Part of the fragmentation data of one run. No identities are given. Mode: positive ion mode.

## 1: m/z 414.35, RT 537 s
data = {
    57.071: 49,
    69.071: 61,
    81.070: 45,
    83.086: 36,
    95.086: 54,
    109.101: 35,
    150.068: 160,
    151.075: 999,
    152.081: 57,
    165.091: 83,
    177.091: 164,
    191.107: 276,
    205.122: 118,
    414.349: 37
}

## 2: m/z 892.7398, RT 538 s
data = {
    69.071: 303,
    81.070: 999,
    93.070: 643,
    95.086: 728,
    105.070: 522,
    107.086: 721,
    109.102: 494,
    119.086: 504,
    121.101: 505,
    133.101: 351,
    135.117: 348,
    145.101: 310,
    147.117: 261,
    159.117: 300
}

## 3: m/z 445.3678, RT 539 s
data = {
    57.071: 658,
    69.070: 999,
    71.086: 459,
    81.070: 599,
    83.086: 787,
    85.102: 261,
    95.086: 533,
    97.102: 517,
    107.086: 341,
    109.101: 301,
    139.075: 914,
    151.075: 302,
    165.054: 256,
    165.091: 570
}

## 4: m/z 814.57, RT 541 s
data = {
    447.217: 44,
    461.234: 76,
    462.238: 55,
    507.278: 86,
    508.279: 49,
    534.263: 240,
    535.270: 999,
    536.274: 497,
    537.277: 49
}

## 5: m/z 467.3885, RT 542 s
data = {
    69.071: 332,
    81.070: 577,
    89.060: 360,
    95.086: 999,
    107.086: 601,
    109.101: 989,
    119.086: 376,
    121.101: 674,
    123.117: 369,
    133.101: 413,
    135.117: 569,
    189.164: 617,
    191.179: 554,
    203.180: 353
}

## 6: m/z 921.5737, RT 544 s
data = {
    509.216: 99,
    519.239: 163,
    537.250: 288,
    549.250: 264,
    555.264: 116,
    565.245: 999,
    566.248: 214,
    583.255: 287,
    584.259: 93,
    593.239: 572,
    594.243: 121,
    625.266: 428,
    626.269: 92,
    643.276: 191
}

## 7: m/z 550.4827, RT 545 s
data = {
    69.070: 106,
    81.070: 189,
    93.070: 554,
    95.086: 253,
    105.070: 122,
    107.086: 324,
    109.102: 145,
    119.085: 110,
    121.101: 211,
    123.117: 106,
    127.075: 91,
    133.101: 187,
    135.117: 999,
    311.295: 138
}

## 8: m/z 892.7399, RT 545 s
data = {
    69.071: 322,
    81.070: 999,
    93.070: 772,
    95.086: 739,
    105.070: 598,
    107.086: 748,
    109.101: 485,
    119.086: 543,
    121.101: 647,
    133.101: 383,
    135.117: 329,
    145.101: 331,
    147.117: 399,
    159.117: 301
}

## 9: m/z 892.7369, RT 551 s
data = {
    67.055: 270,
    81.070: 999,
    93.070: 670,
    95.086: 712,
    105.070: 528,
    107.085: 604,
    109.101: 480,
    119.085: 530,
    121.101: 511,
    133.101: 261,
    135.116: 344,
    145.101: 273,
    147.116: 304,
    161.132: 305
}

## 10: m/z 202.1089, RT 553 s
data = {
    79.030: 47,
    93.045: 55,
    120.056: 140,
    121.063: 32,
    145.101: 36,
    159.117: 31,
    161.082: 999,
    162.087: 46,
    179.093: 67,
    202.109: 110
}

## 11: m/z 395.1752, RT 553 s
data = {
    57.071: 36,
    69.070: 37,
    95.086: 33,
    98.097: 999,
    99.100: 41,
    182.154: 155,
    311.117: 515,
    312.120: 48
}

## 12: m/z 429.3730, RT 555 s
data = {
    57.071: 193,
    71.086: 156,
    81.070: 63,
    85.102: 103,
    95.086: 72,
    149.096: 111,
    163.112: 185,
    165.091: 999,
    166.094: 76,
    175.111: 67,
    177.091: 149,
    191.106: 161,
    205.122: 142,
    219.138: 65
}

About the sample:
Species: Euphorbiaceae
Mass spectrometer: Q-Exactive Plus
Preparation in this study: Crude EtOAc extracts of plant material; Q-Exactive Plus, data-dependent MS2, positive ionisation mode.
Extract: ethyl acetate
Method: Q-Exactive Plus, ddMS2, positive mode
Setting: New Caledonia
Material: plant crude extract
Project: New Caledonian Euphorbiaceae part1
Keywords: euphorbiaceae, new-caledonia
Repository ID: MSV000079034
